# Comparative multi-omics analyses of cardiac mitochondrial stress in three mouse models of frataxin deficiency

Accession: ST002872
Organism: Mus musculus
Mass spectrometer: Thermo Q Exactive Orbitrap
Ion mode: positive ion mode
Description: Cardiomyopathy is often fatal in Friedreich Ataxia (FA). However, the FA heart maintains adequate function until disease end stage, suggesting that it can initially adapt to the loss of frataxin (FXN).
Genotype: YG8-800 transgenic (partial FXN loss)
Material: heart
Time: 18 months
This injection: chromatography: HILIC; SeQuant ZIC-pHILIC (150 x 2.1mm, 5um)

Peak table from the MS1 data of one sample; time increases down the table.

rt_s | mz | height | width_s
1140 | 141.085 | 1.2e5 | 25
1140 | 190.082 | 1.2e5 | 21
1140 | 120.065 | 1.1e5 | 25
1140 | 111.092 | 1.1e5 | 28
1140 | 215.114 | 9.7e4 | 21
1140 | 81.045 | 9.1e4 | 29
1140 | 111.066 | 8.8e4 | 25
1140 | 181.058 | 8.5e4 | 21
1140 | 129.102 | 8.4e4 | 15
1140 | 173.056 | 8.3e4 | 21
1140 | 144.113 | 7.4e4 | 25
1140 | 193.072 | 6.9e4 | 25
1140 | 171.037 | 6.3e4 | 25
1140 | 157.108 | 6.1e4 | 24
1140 | 155.045 | 5.4e4 | 28
1140 | 106.050 | 5.4e4 | 23
1140 | 150.077 | 4.7e4 | 13
1140 | 227.077 | 4.1e4 | 14
1140 | 150.040 | 3.9e4 | 10
1141 | 159.076 | 4.8e5 | 23
1141 | 186.087 | 3.6e5 | 21
1141 | 157.072 | 2.7e5 | 25
1141 | 146.092 | 2.5e5 | 21
1141 | 158.056 | 2.4e5 | 21
1141 | 139.048 | 2.2e5 | 25
1141 | 129.077 | 1.6e5 | 25
1141 | 143.045 | 1.3e5 | 21
1141 | 148.071 | 1.2e5 | 23
1141 | 140.032 | 1.2e5 | 21
1141 | 172.108 | 1.0e5 | 21
1141 | 177.087 | 1.0e5 | 23
1141 | 143.056 | 9.4e4 | 25
1141 | 97.040 | 8.8e4 | 29
1141 | 154.047 | 8.2e4 | 23
1141 | 175.082 | 7.2e4 | 11
1141 | 200.067 | 7.0e4 | 20
1141 | 229.093 | 6.8e4 | 18
1141 | 201.087 | 6.6e4 | 23
1141 | 121.061 | 5.9e4 | 23
1141 | 160.108 | 5.8e4 | 23
1141 | 114.102 | 4.9e4 | 24
1142 | 172.071 | 4.6e5 | 21
1142 | 118.050 | 4.2e5 | 24
1142 | 157.061 | 3.5e5 | 21
1142 | 76.039 | 2.2e5 | 29
1142 | 149.056 | 1.6e5 | 23
1142 | 88.050 | 1.5e5 | 14
1142 | 187.071 | 1.0e5 | 21
1142 | 145.072 | 9.7e4 | 21
1142 | 173.067 | 8.6e4 | 21
1142 | 204.098 | 7.8e4 | 24
1142 | 120.055 | 6.8e4 | 25
1142 | 134.056 | 5.9e4 | 25
1142 | 198.048 | 5.9e4 | 24
1142 | 180.038 | 5.6e4 | 21
1142 | 107.060 | 5.2e4 | 18
1142 | 174.051 | 5.1e4 | 18
1142 | 86.024 | 5.0e4 | 25
1142 | 186.123 | 4.9e4 | 26
1142 | 89.034 | 4.7e4 | 28
1142 | 121.037 | 4.4e4 | 20
1142 | 224.103 | 4.2e4 | 6
1144 | 168.077 | 5.1e5 | 24
1144 | 111.055 | 5.1e5 | 26
1144 | 84.056 | 4.6e5 | 15
1144 | 158.092 | 4.5e5 | 25
1144 | 118.061 | 4.3e5 | 23
1144 | 103.086 | 4.2e5 | 25
1144 | 112.050 | 4.0e5 | 25
1144 | 160.071 | 3.8e5 | 21
1144 | 171.087 | 3.7e5 | 23
1144 | 89.071 | 3.6e5 | 26
1144 | 91.050 | 3.6e5 | 25
1144 | 130.097 | 3.6e5 | 25
1144 | 195.087 | 3.6e5 | 24
1144 | 132.065 | 3.5e5 | 28
1144 | 183.087 | 3.4e5 | 20
1144 | 154.061 | 3.0e5 | 10
1144 | 174.087 | 3.0e5 | 23
1144 | 139.098 | 3.0e5 | 24
1144 | 148.060 | 3.0e5 | 25
1144 | 124.050 | 2.9e5 | 24
1144 | 142.097 | 2.8e5 | 25
1144 | 110.071 | 2.8e5 | 15
1144 | 169.072 | 2.8e5 | 25
1144 | 128.045 | 2.7e5 | 25
1144 | 90.055 | 2.6e5 | 34
1144 | 171.076 | 2.6e5 | 23
1144 | 105.066 | 2.5e5 | 25
1144 | 154.072 | 2.5e5 | 16
1144 | 213.098 | 2.4e5 | 26
1144 | 150.066 | 2.4e5 | 25
1144 | 180.077 | 2.4e5 | 14
1144 | 123.066 | 2.4e5 | 14
1144 | 166.097 | 2.3e5 | 16
1144 | 184.072 | 2.3e5 | 21
1144 | 185.103 | 2.2e5 | 25
1144 | 198.087 | 2.1e5 | 25
1144 | 181.072 | 2.1e5 | 25
1144 | 146.056 | 2.0e5 | 21
1144 | 139.061 | 1.9e5 | 14
1144 | 199.082 | 1.9e5 | 20
1144 | 125.032 | 1.8e5 | 21
1144 | 184.108 | 1.7e5 | 24
1144 | 155.042 | 1.7e5 | 25
1144 | 157.097 | 1.6e5 | 24
1144 | 153.066 | 1.5e5 | 26
1144 | 131.045 | 1.5e5 | 23
1144 | 159.087 | 1.5e5 | 21
1144 | 200.103 | 1.5e5 | 10
1144 | 187.082 | 1.4e5 | 21
1144 | 161.056 | 1.4e5 | 21
1144 | 119.045 | 1.4e5 | 23
1144 | 143.093 | 1.4e5 | 10
1144 | 207.088 | 1.3e5 | 14
1144 | 88.039 | 1.3e5 | 26
1144 | 211.082 | 1.3e5 | 20
1144 | 151.061 | 1.3e5 | 24
1144 | 178.058 | 1.3e5 | 15
1144 | 112.039 | 1.3e5 | 26
1144 | 198.098 | 1.2e5 | 20
1144 | 164.043 | 1.2e5 | 15
1144 | 173.103 | 1.2e5 | 21
1144 | 72.044 | 1.2e5 | 26
1144 | 225.098 | 1.2e5 | 20
1144 | 202.082 | 1.2e5 | 20
1144 | 188.066 | 1.2e5 | 21
1144 | 163.071 | 1.2e5 | 21
1144 | 210.098 | 1.1e5 | 10
1144 | 194.053 | 1.1e5 | 25
1144 | 182.053 | 1.1e5 | 21
1144 | 212.102 | 1.1e5 | 24
1144 | 148.087 | 1.0e5 | 25
1144 | 189.087 | 9.8e4 | 21
1144 | 214.082 | 9.5e4 | 20
1144 | 170.056 | 9.4e4 | 23
1144 | 169.058 | 9.4e4 | 23
1144 | 176.066 | 9.2e4 | 23
1144 | 222.098 | 9.2e4 | 24
1144 | 125.034 | 9.2e4 | 14
1144 | 196.083 | 9.1e4 | 25
1144 | 164.093 | 8.8e4 | 24
1144 | 227.113 | 8.8e4 | 20
1144 | 169.061 | 8.3e4 | 10
1144 | 185.067 | 8.3e4 | 25
1144 | 221.103 | 8.2e4 | 15
1144 | 178.108 | 8.0e4 | 24
1144 | 162.076 | 7.8e4 | 28
1144 | 208.069 | 7.5e4 | 24
1144 | 216.098 | 7.4e4 | 20
1144 | 199.119 | 7.3e4 | 25
1144 | 228.109 | 7.3e4 | 23
1144 | 178.097 | 7.2e4 | 25
1144 | 160.060 | 7.2e4 | 26
1144 | 135.076 | 7.1e4 | 11
1144 | 189.098 | 7.0e4 | 23
1144 | 223.119 | 7.0e4 | 25
1144 | 240.109 | 6.8e4 | 25
1144 | 168.038 | 6.6e4 | 24
1144 | 165.113 | 6.6e4 | 25
1144 | 223.083 | 6.5e4 | 24
1144 | 183.037 | 6.5e4 | 21
1144 | 96.044 | 6.4e4 | 28
1144 | 221.064 | 6.4e4 | 25
1144 | 210.048 | 6.4e4 | 24
1144 | 92.070 | 6.3e4 | 25
1144 | 206.053 | 6.2e4 | 25
1144 | 217.093 | 6.1e4 | 24
1144 | 237.098 | 6.0e4 | 26
1144 | 217.069 | 5.8e4 | 24
1144 | 224.064 | 5.8e4 | 30
1144 | 241.093 | 5.7e4 | 23
1144 | 190.058 | 5.6e4 | 21
1144 | 143.043 | 5.5e4 | 20
1144 | 174.076 | 5.5e4 | 26
1144 | 195.048 | 5.3e4 | 19
1144 | 231.108 | 5.3e4 | 19
1144 | 220.083 | 5.0e4 | 13
1145 | 130.050 | 5.2e5 | 26
1145 | 127.061 | 5.0e5 | 15
1145 | 167.093 | 4.7e5 | 14
1145 | 127.050 | 4.6e5 | 25
1145 | 348.070 | 4.3e5 | 25
1145 | 154.097 | 4.2e5 | 24
1145 | 100.039 | 3.9e5 | 29
1145 | 179.092 | 3.8e5 | 24
1145 | 97.076 | 3.7e5 | 15
1145 | 205.028 | 3.4e5 | 11
1145 | 165.077 | 3.4e5 | 24
1145 | 84.044 | 3.2e5 | 28
1145 | 155.081 | 3.2e5 | 25
1145 | 182.092 | 3.2e5 | 25
1145 | 115.086 | 3.1e5 | 26
1145 | 102.091 | 2.7e5 | 26
1145 | 151.098 | 2.7e5 | 15
1145 | 197.103 | 2.6e5 | 14
1145 | 164.082 | 2.4e5 | 14
1145 | 149.082 | 2.3e5 | 25
1145 | 139.050 | 2.2e5 | 26
1145 | 169.108 | 2.2e5 | 24
